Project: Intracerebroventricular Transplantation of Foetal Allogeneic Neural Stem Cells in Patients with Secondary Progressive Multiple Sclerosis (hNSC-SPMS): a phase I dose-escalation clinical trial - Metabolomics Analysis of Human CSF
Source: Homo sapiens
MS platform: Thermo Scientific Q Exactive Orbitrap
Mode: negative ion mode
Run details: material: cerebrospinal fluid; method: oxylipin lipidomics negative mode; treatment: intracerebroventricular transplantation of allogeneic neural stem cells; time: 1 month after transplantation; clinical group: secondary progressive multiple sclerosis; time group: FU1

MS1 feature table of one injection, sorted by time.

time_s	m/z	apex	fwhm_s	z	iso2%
207	162.8926	1.1e5	176	-	-
207	302.9849	5.0e4	2	-	-
207	430.0061	4.9e4	4	-	-
207	148.9177	4.0e4	3	-	-
207	213.1131	3.9e4	4	-	-
207	145.9297	3.3e4	11	-	-
207	163.0867	2.5e4	26	-	-
207	132.8667	6.4e4	8	-	-
207	584.1390	4.0e4	10	-	-
207	172.1050	2.4e4	4	-	-
207	187.9409	2.3e4	15	-	-
208	159.8929	8.5e4	26	-	-
208	223.1228	6.9e4	6	-	-
208	201.0761	2.8e4	4	-	-
208	169.0861	2.8e4	30	-	-
208	118.9315	2.5e4	19	-	-
208	192.9804	2.5e4	3	-	-
208	146.0812	2.1e4	25	-	-
208	222.6736	3.7e4	2	-	-
208	108.0441	3.3e4	56	-	-
208	316.9483	2.8e4	3	-	-
208	197.0927	2.7e4	22	-	-
208	127.0137	2.6e4	29	-	-
208	124.0392	2.5e4	52	-	-
208	129.0181	2.2e4	22	-	-
208	655.1599	2.6e5	207	-	-
208	160.8917	7.9e4	25	-	-
208	285.9424	2.8e4	6	-	-
208	732.1772	2.7e4	19	-	-
208	137.0233	2.7e4	8	-	-
208	148.9791	2.4e4	29	-	-
208	291.1014	2.3e4	1	-	-
208	152.0706	2.2e4	12	-	-
209	346.0541	8.7e4	3	-	-
209	494.1098	7.9e4	2	1	-
209	498.0933	7.8e4	24	-	-
209	164.8945	4.4e4	18	-	-
209	573.1089	3.9e4	18	-	-
209	285.1264	3.0e4	4	-	-
209	226.9970	2.9e4	7	-	-
209	151.0866	2.6e4	21	-	-
209	261.9139	2.2e4	12	-	-
209	328.9038	2.1e4	9	-	-
209	110.0234	2.0e4	4	-	-
209	499.0900	9.8e4	26	-	-
209	583.1385	8.2e4	37	-	-
209	118.9255	5.9e4	4	-	-
209	135.0440	5.6e4	25	-	-
209	169.0974	3.4e4	35	-	-
209	133.0396	3.3e4	37	-	-
209	261.9417	3.2e4	7	-	-
209	647.1289	3.1e4	6	-	-
209	182.0816	3.0e4	29	-	-
209	363.0428	2.6e4	9	-	-
209	137.0345	2.1e4	34	-	-
209	107.0237	2.0e4	32	-	-
209	571.1116	5.4e4	24	-	-
209	136.8934	2.9e4	4	-	-
209	194.9234	2.8e4	15	-	-
209	273.0981	2.3e4	21	-	-
209	134.8640	2.3e4	10	-	-
209	114.0184	2.0e4	22	-	-
210	161.8931	4.6e4	24	-	-
210	235.9438	3.5e4	13	-	-
210	356.2444	2.4e4	1	-	-
210	102.9321	2.3e4	8	-	-
210	745.1394	2.2e4	28	-	-
210	232.9878	2.2e4	14	-	-
210	565.1634	1.9e4	3	-	-
210	247.1698	9.4e4	3	-	-
210	130.9825	3.3e4	11	-	-
210	144.0444	2.7e4	18	-	-
210	135.0552	2.2e4	33	-	-
210	466.1117	2.0e4	6	-	-
210	142.9951	1.9e4	7	-	-
210	187.1332	9.2e4	9	1	-
210	374.0449	6.1e4	2	-	-
210	375.0419	3.9e4	3	-	-
211	270.2075	1.5e5	2	1	-
211	179.0705	2.5e4	28	-	-
211	141.0546	2.0e4	27	-	-
211	229.1077	1.9e4	18	-	-
211	645.1309	3.0e4	21	-	-
212	180.9725	7.7e4	17	-	-
212	238.6780	6.8e4	1	-	-
212	118.9255	5.5e4	2	-	-
212	443.2807	2.8e4	2	-	-
212	231.9316	2.5e4	16	-	-
212	147.0553	2.3e4	15	-	-
212	357.9241	2.2e4	13	-	-
212	501.0877	2.1e4	9	-	-
212	255.1221	2.1e4	4	-	-
212	143.0339	2.0e4	6	-	-
212	223.3749	2.9e5	2	1	-
212	303.9887	9.9e4	21	-	-
212	224.1655	5.7e4	2	-	-
212	222.6791	2.3e5	2	-	-
212	178.9769	5.9e4	16	-	-
212	199.9405	4.1e4	15	-	-
212	227.1285	3.8e4	20	-	-
